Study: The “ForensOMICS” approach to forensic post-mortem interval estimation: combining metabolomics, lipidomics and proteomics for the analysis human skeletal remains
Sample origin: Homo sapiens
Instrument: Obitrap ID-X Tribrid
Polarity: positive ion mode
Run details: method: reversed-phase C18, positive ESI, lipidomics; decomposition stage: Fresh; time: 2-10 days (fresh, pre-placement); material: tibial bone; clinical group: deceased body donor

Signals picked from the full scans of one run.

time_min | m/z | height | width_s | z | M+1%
9.35 | 884.705 | 8.9e5 | 15 | - | -
9.35 | 1048.841 | 8.2e5 | 8 | 1 | 43
9.35 | 949.721 | 5.8e5 | 16 | - | -
9.36 | 740.606 | 5.8e5 | 9 | - | -
9.37 | 942.741 | 2.7e6 | 11 | 1 | 59
9.37 | 856.705 | 1.9e6 | 11 | - | -
9.37 | 1012.784 | 5.9e5 | 13 | - | -
9.38 | 602.589 | 1.3e6 | 6 | 1 | 40
9.38 | 993.751 | 6.0e5 | 3 | - | -
9.38 | 620.599 | 3.2e6 | 6 | 1 | 53
9.38 | 884.736 | 1.2e6 | 9 | - | -
9.39 | 857.707 | 1.2e6 | 5 | - | -
9.40 | 839.677 | 5.8e5 | 19 | - | -
9.41 | 829.656 | 7.3e5 | 14 | - | -
9.43 | 983.831 | 1.3e6 | 11 | - | -
9.43 | 865.598 | 5.5e5 | 7 | - | -
9.46 | 1035.863 | 6.5e5 | 36 | - | -
9.46 | 855.670 | 1.1e6 | 12 | - | -
9.46 | 985.768 | 8.8e5 | 13 | - | -
9.46 | 802.659 | 7.5e5 | 9 | - | -
9.47 | 883.702 | 1.9e6 | 18 | - | -
9.47 | 775.646 | 9.7e5 | 5 | - | -
9.47 | 773.668 | 6.5e5 | 14 | - | -
9.48 | 909.717 | 3.4e6 | 20 | - | -
9.48 | 1007.833 | 2.4e6 | 23 | - | -
9.48 | 888.735 | 1.3e6 | 18 | - | -
9.48 | 1034.860 | 1.1e6 | 25 | - | -
9.48 | 837.738 | 1.0e6 | 4 | - | -
9.48 | 797.628 | 1.0e6 | 9 | - | -
9.48 | 1018.826 | 1.0e6 | 20 | - | -
9.48 | 774.670 | 7.4e5 | 4 | - | -
9.48 | 815.676 | 6.4e5 | 7 | - | -
9.48 | 866.100 | 6.0e5 | 7 | - | -
9.48 | 708.514 | 5.4e5 | 20 | - | -
9.49 | 811.686 | 1.8e6 | 5 | - | -
9.49 | 832.242 | 8.9e5 | 4 | 1 | 74
9.49 | 654.569 | 6.4e5 | 5 | - | -
9.49 | 755.660 | 6.3e5 | 10 | - | -
9.50 | 740.642 | 2.9e6 | 11 | 1 | 53
9.50 | 837.701 | 1.5e6 | 6 | - | -
9.51 | 771.612 | 9.3e5 | 9 | - | -
9.51 | 534.054 | 5.7e5 | 13 | - | -
9.52 | 624.458 | 5.5e5 | 11 | - | -
9.53 | 970.772 | 3.7e6 | 19 | - | -
9.53 | 1006.830 | 3.1e6 | 24 | - | -
9.53 | 974.751 | 1.7e6 | 4 | 1 | 65
9.53 | 969.771 | 8.2e5 | 13 | - | -
9.54 | 787.646 | 1.3e6 | 11 | - | -
9.54 | 912.788 | 1.3e6 | 13 | 1 | 52
9.54 | 800.688 | 1.1e6 | 18 | - | -
9.55 | 1017.818 | 9.1e5 | 18 | - | -
9.55 | 885.720 | 8.6e5 | 17 | - | -
9.56 | 799.684 | 2.3e6 | 18 | - | -
9.56 | 966.835 | 2.1e6 | 13 | 1 | 37
9.56 | 881.685 | 1.5e6 | 11 | 1 | 51
9.56 | 999.807 | 1.4e6 | 19 | - | -
9.56 | 754.657 | 1.2e6 | 9 | - | -
9.56 | 648.630 | 5.4e5 | 4 | 1 | 45
9.57 | 816.674 | 1.3e6 | 2 | - | -
9.58 | 907.700 | 1.4e6 | 13 | 1 | 53
9.58 | 841.719 | 7.9e5 | 5 | 1 | 74
9.58 | 943.755 | 7.4e5 | 9 | - | -
9.58 | 593.600 | 6.9e5 | 4 | - | -
9.59 | 634.615 | 1.5e6 | 5 | 1 | 50
9.60 | 798.682 | 2.0e6 | 14 | - | -
9.60 | 984.807 | 6.3e5 | 13 | 1 | 84
9.61 | 680.584 | 7.1e5 | 10 | - | -
9.62 | 942.794 | 1.5e6 | 17 | - | -
9.62 | 789.662 | 6.7e5 | 9 | - | -
9.62 | 757.676 | 5.7e5 | 4 | - | -
9.62 | 1023.826 | 5.7e5 | 14 | - | -
9.65 | 968.812 | 3.8e6 | 19 | 1 | 58
9.65 | 837.692 | 1.4e6 | 6 | - | -
9.65 | 608.600 | 1.3e6 | 5 | 1 | 56
9.65 | 756.673 | 1.1e6 | 5 | - | -
9.65 | 943.801 | 6.5e5 | 10 | - | -
9.65 | 590.589 | 6.1e5 | 4 | - | -
9.65 | 1025.843 | 6.1e5 | 4 | - | -
9.66 | 959.811 | 3.6e6 | 22 | - | -
9.66 | 992.850 | 2.8e6 | 13 | 1 | 54
9.66 | 796.668 | 2.8e6 | 5 | - | -
9.66 | 1019.871 | 7.7e5 | 13 | - | -
9.68 | 838.714 | 3.2e6 | 11 | 1 | 67
9.68 | 991.839 | 2.6e6 | 12 | - | -
9.68 | 998.804 | 2.0e6 | 39 | - | -
9.68 | 799.560 | 1.2e6 | 10 | - | -
9.68 | 1018.868 | 1.2e6 | 9 | - | -
9.68 | 822.683 | 1.1e6 | 12 | - | -
9.68 | 916.795 | 7.1e5 | 5 | - | -
9.68 | 563.070 | 6.4e5 | 11 | - | -
9.68 | 1032.845 | 5.4e5 | 34 | - | -
9.69 | 844.705 | 2.6e6 | 11 | - | -
9.69 | 634.615 | 1.5e6 | 4 | - | -
9.69 | 933.715 | 7.9e5 | 10 | 1 | 65
9.69 | 801.662 | 7.6e5 | 9 | 1 | 55
9.69 | 616.605 | 5.6e5 | 10 | - | -
9.70 | 1000.817 | 1.8e6 | 36 | 1 | 69
9.70 | 873.752 | 1.8e6 | 17 | - | -
9.70 | 438.344 | 5.5e5 | 4 | - | -
9.70 | 772.276 | 5.2e5 | 3 | - | -
9.72 | 995.833 | 1.1e6 | 9 | 1 | 76
9.73 | 872.740 | 1.5e6 | 15 | - | -
9.73 | 845.710 | 1.4e6 | 10 | - | -
9.74 | 892.761 | 3.3e6 | 16 | - | -
9.74 | 864.730 | 3.1e6 | 12 | 1 | 53
9.74 | 758.668 | 7.3e5 | 6 | 1 | 73
9.74 | 1076.872 | 5.5e5 | 15 | 1 | 82
9.77 | 836.698 | 2.1e6 | 10 | - | -
9.77 | 804.673 | 1.7e6 | 6 | 1 | 43
9.77 | 919.781 | 1.7e6 | 13 | - | -
9.77 | 1002.833 | 1.5e6 | 21 | 1 | 69
9.77 | 748.539 | 1.1e6 | 8 | - | -
9.77 | 724.626 | 8.3e5 | 6 | 1 | 48
9.77 | 816.641 | 8.2e5 | 4 | - | -
9.77 | 696.595 | 6.3e5 | 5 | - | -
9.77 | 1020.842 | 5.9e5 | 12 | 1 | 54
9.77 | 1037.777 | 5.7e5 | 29 | - | -
9.77 | 482.371 | 5.2e5 | 15 | - | -
9.78 | 782.688 | 3.1e6 | 5 | 1 | 56
9.78 | 893.765 | 1.9e6 | 10 | - | -
9.78 | 843.706 | 7.5e5 | 7 | - | -
9.78 | 943.724 | 5.8e5 | 3 | - | -
9.78 | 605.552 | 8.6e5 | 5 | 1 | 40
9.78 | 1051.859 | 5.2e5 | 19 | 1 | 100
9.79 | 918.777 | 3.0e6 | 12 | - | -
9.79 | 899.772 | 2.7e6 | 15 | 1 | 48
9.79 | 666.605 | 1.5e6 | 4 | 1 | 51
9.79 | 867.708 | 1.5e6 | 14 | - | -
9.79 | 827.678 | 7.7e5 | 3 | - | -
9.79 | 1004.849 | 6.8e5 | 8 | - | -
9.80 | 1019.828 | 5.6e5 | 20 | - | -
9.81 | 816.680 | 8.3e5 | 7 | - | -
9.85 | 967.801 | 3.7e6 | 12 | - | -
9.85 | 698.610 | 3.6e6 | 5 | 1 | 52
9.85 | 841.693 | 2.4e6 | 14 | 1 | 60
9.85 | 726.642 | 2.4e6 | 4 | 1 | 46
9.85 | 813.702 | 2.3e6 | 4 | 1 | 25
9.85 | 817.717 | 2.2e6 | 4 | 1 | 53
9.85 | 883.778 | 1.7e6 | 10 | - | -
9.85 | 980.848 | 1.6e6 | 12 | 1 | 48
9.85 | 815.677 | 1.6e6 | 7 | - | -
9.85 | 623.956 | 1.3e6 | 21 | - | -
9.85 | 848.736 | 1.3e6 | 20 | - | -
9.85 | 944.797 | 7.3e5 | 12 | 1 | 68
9.86 | 965.786 | 3.7e6 | 11 | - | -
9.86 | 748.037 | 3.1e6 | 5 | 1 | 17
9.86 | 992.812 | 3.0e6 | 10 | - | -
9.86 | 1036.876 | 2.9e6 | 11 | 1 | 68
9.86 | 916.763 | 2.6e6 | 9 | 1 | 51
9.86 | 910.751 | 2.5e6 | 5 | - | -
9.86 | 711.507 | 2.3e6 | 8 | 2 | 77
9.86 | 987.785 | 2.1e6 | 13 | - | -
9.86 | 571.430 | 1.7e6 | 9 | - | -
9.86 | 667.983 | 1.7e6 | 8 | - | -
9.86 | 756.034 | 1.6e6 | 5 | - | -
9.86 | 1013.801 | 1.3e6 | 11 | 1 | 82
9.86 | 778.048 | 1.3e6 | 5 | - | -
9.86 | 792.565 | 1.2e6 | 3 | - | -
9.86 | 734.523 | 1.1e6 | 2 | - | -
9.86 | 814.579 | 1.1e6 | 2 | - | -
9.86 | 901.628 | 1.1e6 | 3 | 1 | 52
9.86 | 540.412 | 1.1e6 | 4 | 1 | 32
9.86 | 513.421 | 1.1e6 | 4 | - | -
9.86 | 584.475 | 1.0e6 | 5 | 1 | 33
9.86 | 690.497 | 1.0e6 | 4 | - | -
9.86 | 703.542 | 9.7e5 | 8 | - | -
9.86 | 776.575 | 9.5e5 | 2 | - | -
9.86 | 1052.769 | 8.7e5 | 5 | - | -
9.86 | 369.353 | 8.4e5 | 9 | - | -
9.86 | 875.757 | 8.3e5 | 12 | - | -
9.86 | 716.518 | 8.1e5 | 2 | - | -
9.86 | 1081.805 | 6.7e5 | 10 | - | -
9.86 | 820.602 | 6.6e5 | 16 | - | -
9.86 | 705.014 | 6.3e5 | 4 | - | -
9.86 | 570.423 | 6.1e5 | 4 | - | -
9.86 | 964.718 | 5.9e5 | 18 | - | -
9.86 | 876.664 | 5.9e5 | 6 | - | -
9.86 | 760.543 | 5.7e5 | 5 | - | -
9.86 | 866.100 | 5.3e5 | 14 | - | -
9.88 | 880.115 | 8.8e5 | 4 | 2 | 73
9.89 | 632.634 | 2.9e6 | 4 | 1 | 37
9.89 | 857.686 | 1.2e6 | 13 | - | -
9.89 | 670.613 | 1.1e6 | 4 | 1 | 43
9.89 | 980.796 | 8.4e5 | 6 | 1 | 74
9.89 | 656.584 | 6.6e5 | 5 | - | -
9.90 | 906.260 | 7.4e5 | 5 | 1 | 82
9.90 | 954.777 | 3.3e6 | 12 | - | -
9.91 | 820.704 | 2.3e6 | 15 | 1 | 53
9.91 | 810.719 | 2.0e6 | 14 | 1 | 49
9.91 | 952.762 | 1.1e6 | 7 | 1 | 54
9.92 | 606.619 | 2.9e6 | 5 | 1 | 44
9.92 | 884.701 | 1.1e6 | 14 | - | -
9.94 | 813.575 | 2.4e6 | 3 | - | -
9.94 | 836.090 | 1.8e6 | 8 | 1 | 17
9.94 | 874.754 | 1.8e6 | 20 | - | -
9.94 | 829.719 | 1.7e6 | 13 | 1 | 42
9.94 | 985.839 | 1.2e6 | 13 | - | -
9.94 | 849.739 | 7.9e5 | 12 | - | -
9.94 | 822.575 | 7.3e5 | 3 | - | -
9.94 | 1038.883 | 6.6e5 | 14 | - | -
